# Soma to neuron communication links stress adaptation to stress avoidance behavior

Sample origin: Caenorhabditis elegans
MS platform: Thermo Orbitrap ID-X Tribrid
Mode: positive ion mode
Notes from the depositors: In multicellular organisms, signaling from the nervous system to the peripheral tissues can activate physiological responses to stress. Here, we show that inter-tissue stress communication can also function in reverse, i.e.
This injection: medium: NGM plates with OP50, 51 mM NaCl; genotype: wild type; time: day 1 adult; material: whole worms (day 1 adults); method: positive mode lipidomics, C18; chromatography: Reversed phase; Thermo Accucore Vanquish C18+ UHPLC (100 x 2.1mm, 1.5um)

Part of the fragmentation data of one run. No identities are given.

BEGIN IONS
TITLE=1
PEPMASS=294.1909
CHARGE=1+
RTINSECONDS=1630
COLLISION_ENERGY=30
74.693 81
77.234 79
118.564 82
159.267 100
277.137 90
292.294 86
END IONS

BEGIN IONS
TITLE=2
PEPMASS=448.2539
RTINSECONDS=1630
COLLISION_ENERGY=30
88.112 100
97.064 28
99.044 30
429.659 17
END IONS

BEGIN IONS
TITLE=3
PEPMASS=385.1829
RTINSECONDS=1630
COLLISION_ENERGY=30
51.029 100
74.891 75
97.065 93
123.042 90
END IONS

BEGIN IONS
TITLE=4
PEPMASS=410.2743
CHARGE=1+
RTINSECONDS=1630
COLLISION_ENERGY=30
71.612 79
101.624 83
110.104 79
125.562 93
135.792 84
142.294 79
158.663 98
277.281 100
END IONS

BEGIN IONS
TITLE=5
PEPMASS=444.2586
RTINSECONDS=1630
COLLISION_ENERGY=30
50.325 37
65.742 35
88.112 100
90.727 39
134.480 43
192.106 44
276.888 41
END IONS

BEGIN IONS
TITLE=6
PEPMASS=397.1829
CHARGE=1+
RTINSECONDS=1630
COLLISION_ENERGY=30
69.071 93
175.521 95
200.536 86
216.219 82
289.544 100
303.639 89
318.366 80
END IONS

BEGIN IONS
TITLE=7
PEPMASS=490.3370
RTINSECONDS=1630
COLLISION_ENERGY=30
59.061 68
85.977 54
88.112 100
226.134 51
355.733 56
END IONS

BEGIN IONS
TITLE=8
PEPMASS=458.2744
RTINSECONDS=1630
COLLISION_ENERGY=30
55.902 60
88.112 100
94.860 68
205.790 74
272.765 75
397.923 61
END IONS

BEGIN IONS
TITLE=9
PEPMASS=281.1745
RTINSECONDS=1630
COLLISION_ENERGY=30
77.473 13
104.992 100
105.143 13
173.485 14
248.108 16
END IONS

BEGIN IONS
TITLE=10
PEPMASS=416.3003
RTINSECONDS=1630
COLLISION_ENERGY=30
59.060 40
81.933 38
88.112 100
102.128 44
178.055 35
183.102 36
266.817 43
END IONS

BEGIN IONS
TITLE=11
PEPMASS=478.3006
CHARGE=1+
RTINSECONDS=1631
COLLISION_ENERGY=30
59.060 85
69.041 65
97.064 100
115.075 87
184.117 59
246.725 67
396.423 68
END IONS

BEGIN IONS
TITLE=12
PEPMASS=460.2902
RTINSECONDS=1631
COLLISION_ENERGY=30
53.918 53
88.112 100
102.128 69
119.085 96
127.058 57
139.050 49
END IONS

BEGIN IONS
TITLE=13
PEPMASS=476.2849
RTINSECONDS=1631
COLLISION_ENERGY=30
59.060 100
88.112 79
97.065 62
121.832 50
END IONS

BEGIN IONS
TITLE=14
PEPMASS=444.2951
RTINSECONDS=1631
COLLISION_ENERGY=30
59.060 59
88.112 100
127.029 64
230.046 55
242.942 62
400.777 58
END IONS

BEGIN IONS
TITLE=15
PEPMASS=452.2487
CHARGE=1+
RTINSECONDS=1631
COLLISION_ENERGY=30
60.307 77
129.810 100
250.947 86
END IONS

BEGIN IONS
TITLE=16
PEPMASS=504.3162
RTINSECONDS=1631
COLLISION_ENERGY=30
59.061 94
88.112 100
123.080 62
231.977 56
250.111 58
END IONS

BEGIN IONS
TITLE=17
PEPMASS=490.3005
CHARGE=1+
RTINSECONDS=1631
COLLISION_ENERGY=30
59.060 33
80.115 28
88.112 100
97.064 36
101.060 41
102.128 28
123.080 32
207.946 31
260.276 36
END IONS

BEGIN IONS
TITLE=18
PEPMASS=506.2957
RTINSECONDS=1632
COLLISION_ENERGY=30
88.112 100
97.065 69
128.129 40
139.038 38
179.921 37
END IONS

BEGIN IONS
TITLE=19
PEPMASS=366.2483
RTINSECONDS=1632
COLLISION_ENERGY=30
54.811 70
61.703 72
84.999 78
101.059 80
103.398 76
122.462 100
344.515 79
END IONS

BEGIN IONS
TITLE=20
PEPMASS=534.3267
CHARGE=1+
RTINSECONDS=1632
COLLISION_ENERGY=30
74.049 60
88.112 100
99.044 74
109.925 64
162.887 81
277.284 75
471.719 68
END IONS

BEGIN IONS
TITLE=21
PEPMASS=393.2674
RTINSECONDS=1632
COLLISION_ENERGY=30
59.060 100
68.005 60
126.033 58
145.942 68
272.130 67
END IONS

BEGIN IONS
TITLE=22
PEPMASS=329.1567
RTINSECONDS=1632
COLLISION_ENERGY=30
58.334 100
154.110 90
177.857 99
256.527 98
END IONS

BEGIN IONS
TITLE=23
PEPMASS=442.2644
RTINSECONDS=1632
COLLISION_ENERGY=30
52.606 87
54.660 91
57.192 85
66.300 85
92.993 84
108.751 91
123.786 81
141.655 85
378.884 100
END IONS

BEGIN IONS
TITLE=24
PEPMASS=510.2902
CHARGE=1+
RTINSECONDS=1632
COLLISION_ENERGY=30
67.049 89
72.924 100
190.099 90
408.783 99
END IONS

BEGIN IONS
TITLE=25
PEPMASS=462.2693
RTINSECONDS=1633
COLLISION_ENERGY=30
59.060 100
97.064 58
102.128 80
123.080 61
172.806 51
242.030 53
277.886 55
END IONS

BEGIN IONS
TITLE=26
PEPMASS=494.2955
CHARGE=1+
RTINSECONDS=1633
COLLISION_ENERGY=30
59.654 94
86.842 100
97.064 96
120.812 81
311.643 85
END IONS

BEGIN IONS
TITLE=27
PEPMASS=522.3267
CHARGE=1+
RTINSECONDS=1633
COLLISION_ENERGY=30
97.065 100
302.227 48
309.019 49
492.819 50
END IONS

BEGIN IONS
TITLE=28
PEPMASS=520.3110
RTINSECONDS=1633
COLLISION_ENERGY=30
88.112 71
99.043 67
99.933 58
112.007 73
123.080 100
END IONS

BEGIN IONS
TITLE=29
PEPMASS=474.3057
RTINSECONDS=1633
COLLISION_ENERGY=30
88.112 100
97.065 46
165.891 53
281.238 54
END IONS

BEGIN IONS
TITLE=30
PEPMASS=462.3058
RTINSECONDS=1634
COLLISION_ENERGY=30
88.112 100
94.966 52
99.044 70
101.060 60
102.127 66
123.080 65
310.939 59
END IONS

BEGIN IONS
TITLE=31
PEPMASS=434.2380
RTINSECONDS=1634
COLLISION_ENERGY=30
74.097 57
88.112 100
99.044 50
111.011 31
243.164 35
END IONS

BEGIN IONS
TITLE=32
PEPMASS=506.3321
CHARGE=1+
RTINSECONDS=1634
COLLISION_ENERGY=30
56.303 38
67.960 40
88.112 100
105.181 40
122.963 43
128.762 43
END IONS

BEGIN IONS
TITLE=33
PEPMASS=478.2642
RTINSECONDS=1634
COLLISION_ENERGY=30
88.112 63
97.065 100
113.060 74
123.080 47
END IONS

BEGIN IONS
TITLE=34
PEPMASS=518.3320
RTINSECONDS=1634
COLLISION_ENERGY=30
59.060 100
88.112 74
139.076 75
330.268 63
END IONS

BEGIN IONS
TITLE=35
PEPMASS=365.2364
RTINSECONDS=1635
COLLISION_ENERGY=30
62.188 100
82.394 98
82.841 93
165.086 95
272.518 85
301.945 89
END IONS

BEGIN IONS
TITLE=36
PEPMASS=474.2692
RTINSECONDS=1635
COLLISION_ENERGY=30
61.103 34
88.112 100
131.666 36
140.552 35
163.923 39
331.637 40
332.872 34
419.632 36
END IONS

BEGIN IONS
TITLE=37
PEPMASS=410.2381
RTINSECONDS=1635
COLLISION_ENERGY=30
74.096 100
94.879 85
END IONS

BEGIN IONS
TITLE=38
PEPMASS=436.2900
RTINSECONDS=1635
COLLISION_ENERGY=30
58.879 100
61.593 89
69.538 83
91.786 89
152.634 83
237.966 88
247.335 96
410.836 96
END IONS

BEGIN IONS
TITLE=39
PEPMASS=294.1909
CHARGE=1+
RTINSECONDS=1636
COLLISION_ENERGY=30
65.111 89
75.921 100
78.157 94
80.925 87
122.127 90
END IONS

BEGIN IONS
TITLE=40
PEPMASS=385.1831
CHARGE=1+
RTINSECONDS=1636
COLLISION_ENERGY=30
88.113 68
97.064 74
109.065 100
129.024 56
249.228 57
252.734 59
END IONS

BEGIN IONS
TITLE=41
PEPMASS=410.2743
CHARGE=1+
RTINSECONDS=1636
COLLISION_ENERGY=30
53.336 90
62.658 95
81.437 85
99.081 100
END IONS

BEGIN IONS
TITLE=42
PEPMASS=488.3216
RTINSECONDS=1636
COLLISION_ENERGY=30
66.905 39
88.112 100
123.159 37
123.885 41
259.303 39
431.467 37
END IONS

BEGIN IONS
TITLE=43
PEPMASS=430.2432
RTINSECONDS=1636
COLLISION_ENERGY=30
62.983 54
71.930 56
88.112 100
97.065 47
198.894 41
END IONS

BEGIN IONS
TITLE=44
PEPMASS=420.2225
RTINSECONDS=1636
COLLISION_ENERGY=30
59.060 75
83.080 80
97.064 89
99.044 100
END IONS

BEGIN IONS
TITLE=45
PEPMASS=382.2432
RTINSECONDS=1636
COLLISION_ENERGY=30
75.956 91
108.607 100
123.080 90
END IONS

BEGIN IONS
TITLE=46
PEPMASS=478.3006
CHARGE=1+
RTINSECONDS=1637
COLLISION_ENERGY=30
59.061 100
69.215 65
85.307 79
97.064 89
99.044 93
END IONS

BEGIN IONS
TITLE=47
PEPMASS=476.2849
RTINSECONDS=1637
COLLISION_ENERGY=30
88.112 100
99.044 78
165.878 70
391.345 66
END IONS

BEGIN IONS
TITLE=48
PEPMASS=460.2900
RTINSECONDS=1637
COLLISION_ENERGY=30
88.112 100
106.041 59
119.085 89
135.080 63
191.065 58
END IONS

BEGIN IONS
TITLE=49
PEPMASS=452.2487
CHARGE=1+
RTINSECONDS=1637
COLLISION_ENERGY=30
87.854 85
236.474 100
END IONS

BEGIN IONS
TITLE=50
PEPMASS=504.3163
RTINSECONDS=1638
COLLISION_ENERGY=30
88.112 100
99.044 59
109.065 36
454.683 33
END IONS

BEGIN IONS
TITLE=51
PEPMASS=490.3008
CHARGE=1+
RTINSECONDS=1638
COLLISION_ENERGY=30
59.060 36
88.112 100
123.080 52
188.022 37
249.877 29
430.246 32
475.040 34
END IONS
